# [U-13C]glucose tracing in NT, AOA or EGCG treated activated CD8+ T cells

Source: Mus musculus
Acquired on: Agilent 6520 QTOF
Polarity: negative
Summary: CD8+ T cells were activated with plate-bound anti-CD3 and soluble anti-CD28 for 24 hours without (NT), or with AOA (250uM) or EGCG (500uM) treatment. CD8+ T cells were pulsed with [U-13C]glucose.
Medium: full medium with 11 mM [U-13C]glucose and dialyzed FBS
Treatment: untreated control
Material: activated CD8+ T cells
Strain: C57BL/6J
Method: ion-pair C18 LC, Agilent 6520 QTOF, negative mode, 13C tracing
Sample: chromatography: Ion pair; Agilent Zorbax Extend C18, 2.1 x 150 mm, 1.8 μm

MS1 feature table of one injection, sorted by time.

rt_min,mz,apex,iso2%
3.50,247.002,2.3e3,-
3.50,313.010,1.9e3,-
3.50,397.010,1.8e3,-
3.50,473.012,1.8e3,-
3.50,503.013,1.4e3,-
3.50,135.009,1.3e3,-
3.50,301.008,2.6e3,-
3.50,395.009,2.4e3,-
3.50,481.007,2.1e3,-
3.50,439.008,2.0e3,-
3.50,441.011,1.8e3,-
3.50,459.011,1.6e3,-
3.50,443.010,1.6e3,-
3.50,569.022,1.3e3,-
3.50,387.012,2.3e3,-
3.50,419.014,2.2e3,-
3.50,274.997,1.8e3,-
3.50,283.004,1.8e3,-
3.50,201.006,1.4e3,-
3.50,543.021,1.4e3,-
3.50,583.020,1.2e3,-
3.51,303.004,1.8e3,-
3.51,531.009,1.8e3,-
3.51,483.017,1.7e3,-
3.51,234.062,1.5e3,-
3.51,233.028,1.4e3,-
3.51,581.002,1.3e3,-
3.51,211.001,1.3e3,-
3.51,171.044,1.2e3,-
3.51,269.000,2.9e3,-
3.51,295.014,2.3e3,-
3.51,219.000,2.3e3,-
3.51,217.021,1.9e3,-
3.51,407.007,1.6e3,-
3.51,545.017,1.4e3,-
3.51,601.026,1.1e3,-
3.52,225.001,2.2e3,-
3.52,133.009,1.9e3,-
3.52,411.012,1.8e3,-
3.52,403.012,1.8e3,-
